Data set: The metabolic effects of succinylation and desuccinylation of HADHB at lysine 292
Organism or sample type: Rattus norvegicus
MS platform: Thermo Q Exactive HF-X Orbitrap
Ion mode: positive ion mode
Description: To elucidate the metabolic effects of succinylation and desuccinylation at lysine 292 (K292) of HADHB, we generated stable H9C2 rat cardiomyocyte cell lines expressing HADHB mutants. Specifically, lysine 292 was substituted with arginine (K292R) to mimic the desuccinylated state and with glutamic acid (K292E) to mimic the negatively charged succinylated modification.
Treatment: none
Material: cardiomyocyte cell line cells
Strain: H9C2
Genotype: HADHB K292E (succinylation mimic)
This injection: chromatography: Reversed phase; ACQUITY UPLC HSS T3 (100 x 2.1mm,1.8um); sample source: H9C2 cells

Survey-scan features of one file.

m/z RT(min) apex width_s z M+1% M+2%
113.0711 8.64 4.7e6 3 - - -
100.0635 8.64 4.4e6 5 1 4 -
85.0402 8.64 3.9e6 5 - - -
85.0765 8.64 2.3e6 8 1 5 -
125.0838 8.64 2.3e6 4 - - -
112.0506 8.64 1.9e6 3 - - -
150.1026 8.64 1.8e6 3 - - -
163.0980 8.64 1.7e6 3 - - -
369.3532 8.64 1.3e6 3 - - -
99.0557 8.64 1.1e6 5 - - -
149.0823 8.64 8.9e5 5 - - -
84.0814 8.64 8.9e5 3 - - -
88.0762 8.64 8.6e5 3 - - -
167.0923 8.64 8.3e5 6 - - -
114.0664 8.64 6.7e5 3 - - -
104.1030 8.64 6.4e5 3 - - -
181.1085 8.64 5.1e5 4 - - -
84.0561 8.64 4.9e5 5 - - -
122.0719 8.64 4.8e5 3 - - -
95.0607 8.64 4.8e5 3 - - -
89.0713 8.64 4.0e5 3 - - -
149.0237 8.64 3.9e5 5 - - -
180.1135 8.64 3.3e5 5 - - -
104.0990 8.64 3.3e5 7 - - -
114.0917 8.64 3.3e5 4 - - -
153.1136 8.64 2.9e5 7 - - -
164.1184 8.64 2.6e5 9 - - -
97.0765 8.74 7.2e6 7 - - -
798.5372 8.74 6.3e6 2 - - -
740.5667 8.74 6.1e6 2 - - -
742.5323 8.74 4.0e6 5 - - -
101.0716 8.74 4.0e6 9 - - -
111.0919 8.74 2.8e6 8 - - -
87.0922 8.74 1.8e6 8 - - -
766.5750 8.75 6.7e6 3 1 45 -
834.5925 8.75 6.0e6 6 1 46 -
663.4518 8.75 5.7e6 5 - - -
718.5784 8.75 5.7e6 6 1 46 -
789.6226 8.75 5.3e6 5 - - -
774.5364 8.75 5.1e6 5 - - -
769.5594 8.75 5.0e6 6 - - -
429.2401 8.75 4.1e6 3 - - -
79.9903 8.75 4.0e6 4 - - -
720.5472 8.75 3.9e6 7 - - -
770.5728 8.75 2.8e6 5 - - -
685.4385 8.75 2.6e6 2 - - -
836.6157 8.75 2.4e6 6 - - -
748.5916 8.75 2.1e6 5 - - -
716.5646 8.75 2.0e6 5 - - -
372.9631 8.76 6.8e6 2 - - -
157.9748 8.76 6.2e6 5 - - -
114.5585 8.76 5.6e6 3 - - -
701.5626 8.76 5.5e6 6 - - -
730.5335 8.76 5.4e6 5 - - -
332.3314 8.76 5.0e6 7 1 26 -
689.5616 8.76 4.7e6 5 - - -
144.9824 8.76 4.5e6 13 - - -
729.5857 8.76 3.4e6 5 - - -
195.0316 8.76 3.3e6 4 - - -
158.9728 8.76 3.2e6 4 - - -
146.9807 8.76 2.7e6 5 - - -
763.5941 8.76 2.6e6 7 - - -
704.5248 8.76 2.6e6 7 - - -
738.5419 8.76 2.3e6 5 - - -
78.1735 8.76 2.1e6 6 - - -
454.2924 8.76 2.1e6 3 - - -
159.9703 8.76 1.9e6 5 - - -
496.3416 8.76 1.8e6 7 - - -
78.1760 8.76 1.7e6 6 - - -
84.5105 8.76 1.4e6 7 - - -
98.5163 8.76 1.3e6 4 - - -
84.6194 8.76 1.2e6 5 - - -
164.0667 8.78 7.7e6 3 - - -
180.0450 8.78 7.6e6 4 - - -
207.0170 8.78 7.5e6 4 - - -
776.5542 8.78 7.2e6 5 1 32 -
140.9854 8.78 7.2e6 3 - - -
198.0168 8.78 7.2e6 5 - - -
391.7787 8.78 6.8e6 5 - - -
121.0236 8.78 6.6e6 4 - - -
240.0280 8.78 6.5e6 4 - - -
392.2842 8.78 5.9e6 6 - - -
270.3154 8.78 5.6e6 5 - - -
205.0172 8.78 5.6e6 4 - - -
102.5326 8.78 5.5e6 3 - - -
744.5566 8.78 5.3e6 5 1 52 -
420.7627 8.78 5.3e6 5 2 49 -
313.9631 8.78 4.8e6 3 - - -
100.5104 8.78 4.3e6 4 - - -
412.7758 8.78 4.3e6 4 - - -
110.0106 8.78 4.2e6 4 - - -
772.5866 8.78 4.2e6 7 1 50 -
209.0134 8.78 4.1e6 3 - - -
134.5298 8.78 4.0e6 3 - - -
99.5316 8.78 3.8e6 4 - - -
385.7529 8.78 3.8e6 2 - - -
241.0501 8.78 3.7e6 4 - - -
718.5315 8.78 3.7e6 5 - - -
91.0093 8.78 3.6e6 4 - - -
526.3143 8.78 3.6e6 7 - - -
774.6053 8.78 3.6e6 7 1 44 -
402.7354 8.78 3.5e6 3 - - -
185.0217 8.78 3.4e6 5 - - -
394.7495 8.78 3.4e6 3 - - -
103.0321 8.78 3.3e6 5 - - -
722.5070 8.78 3.1e6 5 - - -
410.7619 8.78 3.0e6 2 - - -
143.9813 8.78 2.9e6 5 - - -
195.0209 8.78 2.8e6 2 - - -
241.0262 8.78 2.5e6 3 - - -
126.0056 8.78 2.5e6 4 - - -
417.3405 8.78 2.4e6 4 - - -
418.7481 8.78 2.3e6 3 - - -
154.9783 8.78 2.3e6 6 - - -
731.5457 8.78 2.2e6 4 - - -
84.5077 8.78 2.2e6 6 - - -
343.2871 8.78 2.2e6 9 - - -
464.3139 8.78 2.2e6 5 - - -
242.0232 8.78 2.1e6 5 - - -
92.5040 8.78 1.9e6 5 - - -
160.9840 8.78 1.9e6 7 - - -
445.4076 8.78 1.9e6 5 - - -
127.0341 8.78 1.9e6 3 - - -
627.5378 8.78 1.9e6 5 - - -
274.0924 8.78 1.6e6 6 - - -
748.5224 8.79 5.7e6 7 1 70 -
358.3680 8.79 4.8e6 8 1 40 -
702.5516 8.79 4.6e6 6 - - -
792.5601 8.79 3.7e6 6 - - -
278.9713 8.79 3.6e6 7 - - -
242.2842 8.79 3.4e6 7 - - -
398.7635 8.79 3.3e6 4 - - -
237.9446 8.79 3.1e6 16 - - -
834.6060 8.79 2.7e6 5 - - -
308.0908 8.79 2.7e6 8 - - -
406.7487 8.79 2.7e6 6 - - -
433.3368 8.79 2.4e6 5 - - -
717.5915 8.79 2.4e6 8 - - -
675.5397 8.79 2.2e6 5 - - -
438.2985 8.79 2.1e6 5 - - -
282.2794 8.79 2.1e6 7 - - -
344.2626 8.79 1.5e6 5 - - -
723.5197 8.79 1.1e6 7 - - -
313.2743 8.79 1.1e6 7 - - -
116.0153 8.80 3.2e6 7 - - -
284.2953 8.80 2.8e6 14 - - -
149.5055 8.80 2.3e6 19 - - -
124.5437 8.80 2.0e6 7 - - -
84.0448 8.81 6.7e6 37 - - -
150.0052 8.81 3.0e6 13 - - -
252.0193 8.81 2.7e6 10 - - -
93.5042 8.81 2.5e6 8 - - -
102.5094 8.81 1.3e6 6 - - -
148.0603 8.81 1.3e6 8 - - -
115.0159 8.83 4.5e6 7 - - -
150.5055 8.83 3.1e6 14 - - -
146.1655 8.83 2.1e6 15 - - -
108.0449 8.83 1.1e6 6 - - -
106.0501 8.83 1.0e6 8 - - -
204.9949 8.84 7.5e6 14 - - -
206.9915 8.84 4.1e6 11 - - -
256.2640 8.84 1.7e6 22 - - -
151.5072 8.84 1.5e6 14 - - -
94.5028 8.84 1.4e6 6 - - -
238.9527 8.84 1.1e6 4 - - -
394.2436 8.84 1.1e6 3 - - -
162.9843 8.84 9.6e5 4 - - -
130.4922 8.85 6.9e6 48 - - -
208.9910 8.85 2.6e6 11 - - -
84.0580 8.85 1.7e6 34 - - -
147.0308 8.86 4.5e6 25 - - -
348.0708 8.86 1.7e6 17 - - -
165.9829 8.88 5.5e6 31 - - -
125.5297 8.88 3.2e6 38 - - -
153.0772 8.88 1.6e6 13 - - -
339.3446 8.88 1.1e6 8 - - -
121.0283 8.88 1.1e6 11 - - -
291.2523 8.89 9.4e5 5 - - -
110.0105 8.90 2.9e6 15 - - -
227.1259 8.90 2.7e6 29 - - -
218.9843 8.90 2.1e6 45 - - -
173.0785 8.90 1.1e6 9 - - -
591.9813 8.91 7.2e6 25 1 20 -
110.0054 8.91 1.7e6 15 - - -
611.1829 8.93 1.9e6 16 - - -
185.0500 8.93 1.2e6 6 - - -
137.5298 8.94 4.1e6 30 - - -
307.5105 8.94 2.7e6 15 - - -
83.0669 8.94 1.1e6 7 - - -
296.9259 8.95 6.0e6 25 1 24 -
549.9669 8.95 2.5e6 23 - - -
878.2143 8.96 1.5e6 8 - - -
277.9705 8.96 1.4e6 23 - - -
153.1269 8.96 1.1e6 4 - - -
197.0217 8.98 1.4e6 7 - - -
114.0554 8.98 1.2e6 13 - - -
196.0276 8.98 1.1e6 11 - - -
110.0350 8.99 2.3e6 9 - - -
188.0492 8.99 1.9e6 20 - - -
89.0238 8.99 9.6e5 4 - - -
